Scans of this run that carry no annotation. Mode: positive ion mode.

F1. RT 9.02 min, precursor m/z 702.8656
Masse 122.1012 Int. 24
Masse 129.9846 Int. 19
Masse 158.9640 Int. 65
Masse 160.9445 Int. 18
Masse 171.1559 Int. 21
Masse 176.0993 Int. 18
Masse 212.1427 Int. 22
Masse 221.1919 Int. 18
Masse 226.9509 Int. 100
Masse 256.1439 Int. 22
Masse 493.6694 Int. 24
Masse 645.3691 Int. 25
Masse 699.4595 Int. 27
Masse 700.9766 Int. 19

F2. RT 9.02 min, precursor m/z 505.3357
Masse 111.1454 Int. 11
Masse 120.0543 Int. 15
Masse 133.1000 Int. 11
Masse 184.8878 Int. 16
Masse 271.2388 Int. 14
Masse 274.1705 Int. 11
Masse 378.2283 Int. 13
Masse 399.9323 Int. 13
Masse 401.0236 Int. 13
Masse 405.8247 Int. 13
Masse 462.4503 Int. 17
Masse 477.0908 Int. 12
Masse 502.3258 Int. 11
Masse 505.3318 Int. 100

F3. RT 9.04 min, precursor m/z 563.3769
Masse 90.9763 Int. 12
Masse 116.9970 Int. 13
Masse 155.0680 Int. 15
Masse 157.1419 Int. 12
Masse 158.9645 Int. 28
Masse 226.9501 Int. 32
Masse 389.2602 Int. 14
Masse 447.2168 Int. 13
Masse 447.7599 Int. 15
Masse 521.3646 Int. 17
Masse 560.3781 Int. 22
Masse 561.3791 Int. 18
Masse 561.5130 Int. 27
Masse 563.3746 Int. 100

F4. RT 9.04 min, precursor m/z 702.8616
Masse 90.9803 Int. 34
Masse 158.9653 Int. 61
Masse 226.9528 Int. 100
Masse 227.0587 Int. 39
Masse 261.1469 Int. 38
Masse 294.1159 Int. 37
Masse 303.0436 Int. 38
Masse 311.3001 Int. 40
Masse 313.1842 Int. 59
Masse 313.2380 Int. 38
Masse 347.1320 Int. 36
Masse 645.3587 Int. 90
Masse 654.6101 Int. 40
Masse 699.4680 Int. 57

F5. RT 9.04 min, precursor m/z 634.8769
Masse 90.9790 Int. 34
Masse 106.8547 Int. 38
Masse 108.0782 Int. 31
Masse 125.8381 Int. 36
Masse 158.9640 Int. 38
Masse 196.0858 Int. 38
Masse 226.9200 Int. 31
Masse 226.9521 Int. 100
Masse 294.9391 Int. 31
Masse 304.1325 Int. 36
Masse 368.8848 Int. 33
Masse 462.2663 Int. 41
Masse 586.3582 Int. 35
Masse 632.9316 Int. 50

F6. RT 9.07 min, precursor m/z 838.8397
Masse 158.0090 Int. 12
Masse 158.9652 Int. 23
Masse 182.1002 Int. 12
Masse 226.9507 Int. 100
Masse 289.0083 Int. 12
Masse 297.0795 Int. 12
Masse 322.7604 Int. 14
Masse 329.2540 Int. 16
Masse 360.8974 Int. 13
Masse 362.9271 Int. 23
Masse 380.2480 Int. 16
Masse 787.2233 Int. 14
Masse 787.5248 Int. 13
Masse 837.0453 Int. 15

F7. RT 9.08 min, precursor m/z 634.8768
Masse 150.1021 Int. 26
Masse 158.9385 Int. 20
Masse 158.9610 Int. 100
Masse 225.8847 Int. 19
Masse 226.9534 Int. 79
Masse 233.8477 Int. 19
Masse 247.2120 Int. 18
Masse 301.1689 Int. 17
Masse 335.1378 Int. 17
Masse 336.2099 Int. 23
Masse 337.1265 Int. 19
Masse 357.1564 Int. 19
Masse 400.0680 Int. 22
Masse 590.4286 Int. 18

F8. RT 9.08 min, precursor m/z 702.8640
Masse 121.1078 Int. 15
Masse 129.9866 Int. 11
Masse 158.9663 Int. 40
Masse 226.9547 Int. 100
Masse 228.9552 Int. 18
Masse 250.8838 Int. 12
Masse 252.8706 Int. 13
Masse 371.1630 Int. 12
Masse 408.7573 Int. 13
Masse 485.2334 Int. 12
Masse 494.3290 Int. 13
Masse 645.3734 Int. 15
Masse 646.3773 Int. 12
Masse 698.9784 Int. 12

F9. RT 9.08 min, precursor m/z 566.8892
Masse 95.0862 Int. 33
Masse 158.9663 Int. 72
Masse 163.0777 Int. 33
Masse 171.1196 Int. 29
Masse 226.9544 Int. 94
Masse 227.9625 Int. 29
Masse 228.0286 Int. 33
Masse 268.8580 Int. 31
Masse 282.2885 Int. 29
Masse 362.3167 Int. 31
Masse 421.3797 Int. 33
Masse 542.9646 Int. 34
Masse 563.3790 Int. 46
Masse 564.3875 Int. 100

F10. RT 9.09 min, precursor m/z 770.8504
Masse 83.0799 Int. 17
Masse 94.0662 Int. 18
Masse 137.0672 Int. 19
Masse 158.9639 Int. 60
Masse 226.9515 Int. 100
Masse 277.1349 Int. 20
Masse 286.2978 Int. 18
Masse 341.2723 Int. 19
Masse 362.9216 Int. 27
Masse 457.8781 Int. 17
Masse 481.8022 Int. 18
Masse 545.3742 Int. 18
Masse 598.8345 Int. 17
Masse 769.1680 Int. 20

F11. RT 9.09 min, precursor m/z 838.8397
Masse 116.9777 Int. 34
Masse 129.9843 Int. 28
Masse 158.9668 Int. 100
Masse 160.9769 Int. 32
Masse 179.1232 Int. 27
Masse 226.9496 Int. 70
Masse 227.9558 Int. 37
Masse 252.9687 Int. 30
Masse 282.8664 Int. 27
Masse 367.9148 Int. 29
Masse 410.2958 Int. 30
Masse 430.9179 Int. 51
Masse 498.8820 Int. 36
Masse 641.4125 Int. 28

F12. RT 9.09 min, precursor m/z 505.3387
Masse 170.8775 Int. 14
Masse 171.0675 Int. 15
Masse 174.1373 Int. 13
Masse 178.1735 Int. 15
Masse 184.8841 Int. 25
Masse 210.1417 Int. 18
Masse 278.1165 Int. 13
Masse 299.1483 Int. 16
Masse 301.1067 Int. 16
Masse 326.8244 Int. 18
Masse 400.8088 Int. 14
Masse 475.2845 Int. 19
Masse 503.3082 Int. 21
Masse 505.3373 Int. 100

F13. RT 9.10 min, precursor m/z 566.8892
Masse 114.0938 Int. 31
Masse 122.0952 Int. 25
Masse 158.9635 Int. 71
Masse 170.9554 Int. 25
Masse 175.1076 Int. 23
Masse 226.9552 Int. 100
Masse 324.0056 Int. 23
Masse 480.2477 Int. 25
Masse 513.6207 Int. 31
Masse 523.3936 Int. 31
Masse 563.3822 Int. 36
Masse 563.8262 Int. 25
Masse 564.3710 Int. 33
Masse 564.4502 Int. 25

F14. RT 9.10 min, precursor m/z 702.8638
Masse 109.9254 Int. 21
Masse 123.1179 Int. 18
Masse 139.1206 Int. 18
Masse 158.9649 Int. 20
Masse 174.1345 Int. 21
Masse 226.9484 Int. 100
Masse 294.9391 Int. 18
Masse 431.2623 Int. 23
Masse 493.3289 Int. 18
Masse 580.0233 Int. 20
Masse 589.2920 Int. 20
Masse 589.4080 Int. 18
Masse 645.3683 Int. 64
Masse 646.3521 Int. 35

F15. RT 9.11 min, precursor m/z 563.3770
Masse 158.9647 Int. 25
Masse 193.0155 Int. 12
Masse 226.9542 Int. 37
Masse 327.1335 Int. 13
Masse 336.2242 Int. 13
Masse 420.1789 Int. 13
Masse 503.6917 Int. 14
Masse 521.2130 Int. 12
Masse 523.4026 Int. 18
Masse 539.8566 Int. 15
Masse 560.3987 Int. 13
Masse 561.2620 Int. 13
Masse 561.3903 Int. 19
Masse 563.3801 Int. 100

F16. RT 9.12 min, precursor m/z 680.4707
Masse 184.8931 Int. 37
Masse 215.0632 Int. 37
Masse 255.9337 Int. 38
Masse 262.9059 Int. 43
Masse 297.2804 Int. 65
Masse 327.0715 Int. 66
Masse 439.1933 Int. 56
Masse 495.2649 Int. 55
Masse 496.2657 Int. 57
Masse 551.3270 Int. 100
Masse 607.3854 Int. 38
Masse 651.6699 Int. 39
Masse 677.4480 Int. 47
Masse 680.4712 Int. 80

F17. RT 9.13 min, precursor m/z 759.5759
Masse 90.9800 Int. 39
Masse 168.9626 Int. 31
Masse 182.0543 Int. 28
Masse 188.1002 Int. 28
Masse 216.9233 Int. 48
Masse 226.9464 Int. 34
Masse 362.9073 Int. 28
Masse 423.2133 Int. 28
Masse 543.9055 Int. 29
Masse 571.4078 Int. 28
Masse 648.4434 Int. 32
Masse 757.0107 Int. 30
Masse 757.4891 Int. 34
Masse 759.5756 Int. 100

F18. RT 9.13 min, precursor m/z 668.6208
Masse 91.1244 Int. 12
Masse 129.9977 Int. 12
Masse 156.0210 Int. 11
Masse 158.9784 Int. 14
Masse 192.1784 Int. 13
Masse 221.9560 Int. 12
Masse 226.9501 Int. 11
Masse 283.2645 Int. 100
Masse 284.2699 Int. 32
Masse 311.2946 Int. 40
Masse 312.2977 Int. 34
Masse 313.3046 Int. 11
Masse 609.5914 Int. 12
Masse 666.9135 Int. 12

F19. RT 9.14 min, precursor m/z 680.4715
Masse 175.1259 Int. 18
Masse 270.9895 Int. 23
Masse 311.2982 Int. 44
Masse 311.3284 Int. 19
Masse 316.1010 Int. 22
Masse 327.0649 Int. 18
Masse 372.2368 Int. 23
Masse 384.1398 Int. 19
Masse 439.1971 Int. 20
Masse 495.2673 Int. 100
Masse 551.3281 Int. 42
Masse 556.4539 Int. 19
Masse 607.3943 Int. 38
Masse 636.6468 Int. 18

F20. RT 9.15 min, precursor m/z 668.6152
Masse 97.1014 Int. 21
Masse 136.9132 Int. 23
Masse 162.9834 Int. 18
Masse 226.9487 Int. 27
Masse 283.2634 Int. 55
Masse 284.2655 Int. 29
Masse 311.2968 Int. 100
Masse 312.2972 Int. 41
Masse 312.8785 Int. 22
Masse 364.8550 Int. 18
Masse 402.0682 Int. 18
Masse 502.8520 Int. 19
Masse 562.3617 Int. 20
Masse 668.6160 Int. 23

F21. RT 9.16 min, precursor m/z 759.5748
Masse 129.9864 Int. 49
Masse 224.0723 Int. 61
Masse 226.9560 Int. 100
Masse 282.7856 Int. 56
Masse 285.9808 Int. 57
Masse 329.2065 Int. 62
Masse 344.8475 Int. 62
Masse 372.9052 Int. 60
Masse 391.1998 Int. 51
Masse 423.1949 Int. 74
Masse 497.8257 Int. 64
Masse 503.3138 Int. 52
Masse 575.3063 Int. 54
Masse 757.4786 Int. 57

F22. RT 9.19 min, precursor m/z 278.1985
Masse 107.0809 Int. 19
Masse 108.0822 Int. 20
Masse 111.0684 Int. 100
Masse 112.1058 Int. 18
Masse 136.0777 Int. 27
Masse 137.0807 Int. 55
Masse 138.0964 Int. 22
Masse 140.1081 Int. 18
Masse 151.0959 Int. 25
Masse 152.1071 Int. 71
Masse 176.0251 Int. 19
Masse 210.1470 Int. 19
Masse 247.8221 Int. 18
Masse 262.1641 Int. 22

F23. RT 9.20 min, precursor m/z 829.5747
Masse 141.0899 Int. 43
Masse 169.0738 Int. 40
Masse 241.1501 Int. 45
Masse 243.9428 Int. 70
Masse 285.0726 Int. 42
Masse 320.2866 Int. 37
Masse 479.5016 Int. 46
Masse 571.6693 Int. 40
Masse 660.3914 Int. 38
Masse 688.4487 Int. 50
Masse 755.4924 Int. 100
Masse 756.4896 Int. 59
Masse 757.4940 Int. 40
Masse 826.8596 Int. 46

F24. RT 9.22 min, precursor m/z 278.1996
Masse 103.0541 Int. 29
Masse 111.0688 Int. 100
Masse 113.1138 Int. 28
Masse 134.1030 Int. 37
Masse 137.0833 Int. 45
Masse 138.0872 Int. 23
Masse 151.1013 Int. 24
Masse 152.1112 Int. 32
Masse 170.1938 Int. 29
Masse 209.1289 Int. 25
Masse 247.1214 Int. 27
Masse 249.1526 Int. 26
Masse 263.1662 Int. 39
Masse 264.1821 Int. 30

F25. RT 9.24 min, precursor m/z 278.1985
Masse 103.0520 Int. 15
Masse 108.0803 Int. 11
Masse 111.0687 Int. 100
Masse 126.1307 Int. 11
Masse 134.1020 Int. 15
Masse 136.0760 Int. 15
Masse 137.0835 Int. 17
Masse 149.0237 Int. 11
Masse 150.0869 Int. 15
Masse 151.0966 Int. 12
Masse 152.1091 Int. 13
Masse 248.1516 Int. 11
Masse 262.1671 Int. 17
Masse 276.1756 Int. 13

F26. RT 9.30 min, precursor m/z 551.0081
Masse 102.0904 Int. 55
Masse 115.9662 Int. 78
Masse 117.9582 Int. 100
Masse 155.0777 Int. 49
Masse 174.0003 Int. 50
Masse 244.9510 Int. 48
Masse 250.9146 Int. 56
Masse 310.9590 Int. 52
Masse 350.8532 Int. 51
Masse 360.8662 Int. 55
Masse 364.0795 Int. 60
Masse 442.0330 Int. 53
Masse 498.4516 Int. 50
Masse 548.8876 Int. 51

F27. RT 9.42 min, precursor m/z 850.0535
Masse 237.9131 Int. 58
Masse 256.9666 Int. 51
Masse 319.9347 Int. 49
Masse 347.9818 Int. 46
Masse 504.7691 Int. 64
Masse 529.9878 Int. 49
Masse 563.9873 Int. 57
Masse 636.6427 Int. 66
Masse 693.8519 Int. 53
Masse 749.8170 Int. 51
Masse 808.0066 Int. 100
Masse 809.0148 Int. 60
Masse 818.9821 Int. 65
Masse 848.0563 Int. 73

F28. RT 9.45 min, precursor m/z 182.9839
Masse 58.9077 Int. 61
Masse 97.9703 Int. 56
Masse 97.9920 Int. 70
Masse 98.9617 Int. 46
Masse 101.9480 Int. 100
Masse 112.9593 Int. 52
Masse 113.9636 Int. 71
Masse 116.9720 Int. 62
Masse 118.1321 Int. 50
Masse 126.9684 Int. 60
Masse 134.9433 Int. 58
Masse 141.9590 Int. 44
Masse 155.0630 Int. 48
Masse 157.0695 Int. 44

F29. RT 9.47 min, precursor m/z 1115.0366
Masse 61.9633 Int. 10
Masse 64.9180 Int. 11
Masse 174.0135 Int. 11
Masse 175.9328 Int. 10
Masse 192.0180 Int. 13
Masse 194.0353 Int. 100
Masse 196.0325 Int. 42
Masse 197.0351 Int. 10
Masse 201.9311 Int. 8
Masse 625.4476 Int. 9
Masse 741.5928 Int. 8
Masse 749.7179 Int. 9
Masse 888.1454 Int. 10
Masse 922.0164 Int. 8

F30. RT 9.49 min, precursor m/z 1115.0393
Masse 93.8750 Int. 19
Masse 96.9564 Int. 18
Masse 164.0243 Int. 15
Masse 192.0130 Int. 14
Masse 194.0345 Int. 100
Masse 195.0375 Int. 16
Masse 196.0329 Int. 46
Masse 197.0343 Int. 15
Masse 198.0471 Int. 14
Masse 199.0904 Int. 14
Masse 508.7158 Int. 16
Masse 541.0826 Int. 16
Masse 895.6708 Int. 16
Masse 955.8938 Int. 14

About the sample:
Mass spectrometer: maXis
Extract: methanol
Dose: 10 µM
Run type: standard
Dataset: NIH Pharmacologically Active Library
Repository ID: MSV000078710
